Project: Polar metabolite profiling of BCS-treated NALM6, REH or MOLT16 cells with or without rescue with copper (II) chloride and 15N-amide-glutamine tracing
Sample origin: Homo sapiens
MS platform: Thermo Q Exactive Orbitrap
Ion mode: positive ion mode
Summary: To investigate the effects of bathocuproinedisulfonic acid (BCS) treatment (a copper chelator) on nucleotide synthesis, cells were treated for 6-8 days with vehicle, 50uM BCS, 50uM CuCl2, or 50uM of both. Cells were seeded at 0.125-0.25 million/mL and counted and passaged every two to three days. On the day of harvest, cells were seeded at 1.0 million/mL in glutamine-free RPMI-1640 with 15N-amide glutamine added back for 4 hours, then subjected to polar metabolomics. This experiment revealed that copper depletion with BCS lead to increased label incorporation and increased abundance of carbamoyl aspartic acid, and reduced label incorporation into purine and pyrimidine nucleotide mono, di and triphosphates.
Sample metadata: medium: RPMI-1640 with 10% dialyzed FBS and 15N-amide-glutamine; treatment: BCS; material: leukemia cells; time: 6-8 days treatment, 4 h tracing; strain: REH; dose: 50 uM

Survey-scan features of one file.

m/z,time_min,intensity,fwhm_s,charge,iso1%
124.051,0.17,4.0e5,11,-,-
99.079,0.29,7.6e5,41,-,-
124.124,0.29,3.2e5,26,-,-
99.068,0.29,1.6e5,11,-,-
125.093,0.29,1.5e5,27,-,-
154.990,0.32,4.6e5,89,-,-
182.129,0.32,1.1e5,20,-,-
396.198,0.32,1.1e5,84,-,-
143.118,0.32,7.7e4,26,-,-
147.077,0.32,7.6e4,48,-,-
208.170,0.34,8.7e4,9,-,-
252.109,0.34,7.8e4,21,-,-
194.093,0.34,7.7e4,33,-,-
124.083,0.39,4.3e5,8,-,-
85.079,0.39,1.3e5,6,-,-
138.055,0.39,8.5e4,12,-,-
248.114,0.42,7.6e4,86,-,-
160.108,0.44,1.3e5,9,-,-
86.073,0.47,1.2e5,39,-,-
198.088,0.47,1.1e5,27,-,-
207.088,0.47,8.9e4,30,-,-
212.103,0.47,8.8e4,26,-,-
242.124,0.47,8.1e4,54,-,-
166.061,0.47,7.6e4,89,-,-
99.068,0.52,1.4e5,14,-,-
124.082,0.57,5.2e5,9,-,-
203.104,0.57,1.1e5,63,-,-
208.170,0.62,7.9e4,63,-,-
315.173,0.67,9.2e4,68,-,-
271.094,0.77,7.7e4,66,-,-
238.199,0.80,8.1e4,54,-,-
152.093,0.85,8.3e4,44,-,-
159.088,0.87,8.5e4,23,-,-
192.139,0.87,7.8e4,66,-,-
277.140,0.87,7.5e4,18,-,-
237.196,0.92,5.1e5,77,-,-
462.361,1.02,8.1e4,66,-,-
119.090,1.02,7.9e4,12,-,-
219.057,1.05,9.3e4,77,-,-
71.060,1.07,7.6e4,9,-,-
